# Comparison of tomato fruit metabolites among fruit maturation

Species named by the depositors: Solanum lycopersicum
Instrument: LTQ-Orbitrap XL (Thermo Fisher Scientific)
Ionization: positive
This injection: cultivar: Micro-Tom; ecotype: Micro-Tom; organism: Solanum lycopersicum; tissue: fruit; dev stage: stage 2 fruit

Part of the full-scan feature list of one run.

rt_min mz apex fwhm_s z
3.62 121.122 9.6e5 21 -
3.62 102.091 8.4e5 23 -
3.78 102.091 8.7e5 16 -
3.78 103.112 5.1e5 8 1
3.94 121.122 7.9e5 10 -
4.04 121.122 9.2e5 21 -
4.04 103.112 5.3e5 14 -
4.49 102.091 1.0e6 10 -
4.95 102.091 9.7e5 10 -
4.95 121.122 8.2e5 16 -
5.05 102.091 8.8e5 6 -
5.05 248.149 3.6e5 28 1
5.08 102.091 8.8e5 16 -
5.18 631.198 7.5e5 18 1
5.28 382.171 1.3e6 20 1
5.28 102.091 1.0e6 34 -
5.28 220.118 7.0e5 20 1
5.50 103.112 4.0e5 9 -
5.59 204.087 6.1e5 20 1
5.68 193.134 6.5e5 16 1
5.71 312.165 5.1e5 22 -
5.74 102.091 1.0e6 31 -
5.74 121.122 7.2e5 14 -
5.74 103.112 3.9e5 40 -
5.93 121.122 6.9e5 11 -
6.02 284.197 2.0e6 22 1
6.04 195.088 3.6e5 153 1
6.10 188.071 9.1e5 6 -
6.18 102.091 9.0e5 7 -
6.30 205.097 4.4e6 18 1
6.30 188.071 2.1e6 15 1
6.33 121.122 6.4e5 29 -
6.35 102.091 1.0e6 20 -
6.45 446.250 7.7e5 22 1
6.48 251.139 7.1e5 17 1
6.60 102.091 1.0e6 23 -
6.66 165.167 6.3e5 16 2
6.69 156.654 4.7e5 16 2
6.81 240.171 7.0e5 14 1
6.93 416.239 1.3e6 20 1
7.11 102.091 9.3e5 7 -
7.11 207.102 4.9e5 23 1
7.11 405.175 3.6e5 27 -
7.14 422.202 2.4e6 25 1
7.14 298.097 5.0e5 12 1
7.14 225.112 3.8e5 27 1
7.20 144.081 9.3e5 5 -
7.20 161.107 5.9e5 5 -
7.33 161.107 2.6e6 13 1
7.36 144.081 4.1e6 12 1
7.38 144.081 4.1e6 16 1
7.47 254.186 1.9e6 14 1
7.55 309.144 4.6e5 15 1
7.55 444.207 3.7e5 15 1
7.63 102.091 1.1e6 31 -
7.75 235.180 2.8e6 407 -
7.77 401.114 6.7e5 17 1
7.77 346.132 4.2e5 23 1
7.88 416.239 1.9e6 24 1
7.94 631.198 7.8e5 14 1
8.03 517.155 7.9e5 13 1
8.10 390.176 4.4e5 17 1
8.22 346.150 1.1e6 18 1
8.31 362.144 1.3e6 14 1
8.39 102.091 9.2e5 5 -
8.39 372.213 8.9e5 14 1
8.54 266.162 1.1e6 12 2
8.54 531.318 3.8e5 12 1
8.66 464.176 1.9e6 16 1
8.71 102.091 9.2e5 7 -
8.71 207.102 4.1e5 12 1
8.77 422.202 4.7e5 15 1
8.80 450.197 3.6e6 14 1
8.80 102.091 1.1e6 16 -
8.80 362.145 9.3e5 16 1
8.80 405.175 6.9e5 15 1
8.80 225.112 5.5e5 15 1
8.80 387.165 4.0e5 15 1
9.01 462.233 1.6e6 13 1
9.01 102.091 1.0e6 11 -
9.01 265.143 1.0e6 13 1
9.01 445.207 8.3e5 13 1
9.01 427.196 6.1e5 13 1
9.20 102.091 1.0e6 6 -
9.23 210.160 8.3e5 13 1
9.25 344.134 4.6e6 16 1
9.25 293.150 4.5e6 15 1
9.37 376.038 2.0e6 4352 -
9.37 145.050 5.6e5 6 1
9.37 362.181 3.7e5 12 1
9.40 480.171 3.8e6 14 1
9.40 325.113 4.4e5 14 1
9.45 102.091 1.3e6 13 -
9.45 121.122 5.0e5 30 -
9.55 102.091 1.3e6 10 -
9.55 121.122 4.0e5 235 -
9.58 517.155 1.0e6 13 1
9.61 325.092 3.9e5 20 1
9.67 343.102 4.1e5 15 1
9.70 102.091 1.3e6 20 -
